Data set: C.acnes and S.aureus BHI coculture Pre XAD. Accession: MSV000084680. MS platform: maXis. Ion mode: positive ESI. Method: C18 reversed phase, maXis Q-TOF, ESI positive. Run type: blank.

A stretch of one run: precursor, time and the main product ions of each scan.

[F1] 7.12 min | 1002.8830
1002.8773, 178
700.3358, 233
589.2448, 120
588.2498, 191
587.2443, 586
475.1653, 252
474.1648, 999
456.1561, 163
359.1415, 132
341.1292, 175
298.1034, 105
248.1076, 148
244.0923, 184
231.0817, 248

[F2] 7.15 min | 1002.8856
1002.8829, 207
701.3386, 133
700.3294, 156
588.2510, 227
587.2507, 655
475.1716, 131
474.1645, 999
457.1487, 111
456.1518, 126
359.1417, 155
315.1328, 166
248.1074, 181
244.0917, 228
231.0782, 304

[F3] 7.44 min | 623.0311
623.0300, 961
558.0162, 305
541.0079, 108
540.0063, 999
477.9870, 375
475.9938, 245
457.9836, 64
455.9894, 202
415.9714, 145
413.9782, 156
393.9702, 225
351.9618, 108
331.9541, 116
289.9438, 62

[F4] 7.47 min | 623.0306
623.0300, 957
558.0147, 336
541.0072, 89
540.0051, 999
477.9885, 379
475.9913, 232
457.9825, 70
455.9870, 208
415.9716, 134
413.9757, 123
393.9700, 220
351.9594, 105
331.9531, 134
289.9445, 72

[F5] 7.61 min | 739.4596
478.2994, 229
459.2269, 100
365.2215, 131
361.1582, 131
360.1570, 561
332.1633, 338
268.1604, 138
254.1495, 144
247.0739, 999
242.1861, 173
219.0758, 183
218.1468, 128
176.0378, 446
129.1028, 278

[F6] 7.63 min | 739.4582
478.2997, 127
365.2199, 109
360.1599, 639
333.1639, 108
332.1639, 483
314.1501, 131
268.1660, 99
254.1507, 87
248.0799, 122
247.0749, 999
219.0794, 214
218.1519, 94
176.0379, 436
129.1021, 157

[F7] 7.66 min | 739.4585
478.3013, 117
459.2261, 140
361.1633, 145
360.1586, 546
333.1669, 134
332.1630, 544
272.1632, 122
248.0803, 120
247.0750, 999
242.1883, 98
219.0818, 202
218.1479, 147
176.0379, 388
129.1021, 121

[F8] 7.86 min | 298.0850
285.0250, 123
284.0292, 284
283.0306, 999
282.0455, 37
281.0532, 179
270.0057, 36
268.9929, 59
268.0011, 133
267.0007, 320
266.0265, 31
265.0147, 125
247.0083, 30
225.0425, 208
99.0474, 51

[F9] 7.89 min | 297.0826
285.0310, 151
284.0304, 254
283.0323, 999
282.0510, 85
281.0526, 186
268.0014, 140
267.0000, 516
265.0179, 94
247.0122, 43
229.0068, 33
227.0325, 62
226.0454, 60
225.0431, 249
207.0325, 33

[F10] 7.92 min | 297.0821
285.0284, 82
284.0326, 270
283.0307, 999
282.0551, 57
281.0477, 125
269.0015, 123
267.9960, 86
266.9998, 469
266.0282, 56
265.0216, 68
248.9897, 92
227.0212, 55
226.0440, 63
225.0440, 348

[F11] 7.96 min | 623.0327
623.0315, 976
558.0165, 362
541.0080, 120
540.0060, 999
477.9883, 407
475.9931, 231
457.9826, 63
455.9872, 198
415.9712, 151
413.9757, 132
393.9687, 256
351.9566, 89
331.9528, 96
289.9423, 75

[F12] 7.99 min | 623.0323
623.0328, 999
558.0173, 326
541.0090, 128
540.0061, 985
477.9902, 363
475.9937, 209
455.9876, 186
415.9723, 116
413.9761, 143
393.9702, 229
353.9572, 58
351.9599, 81
331.9537, 138
289.9432, 77
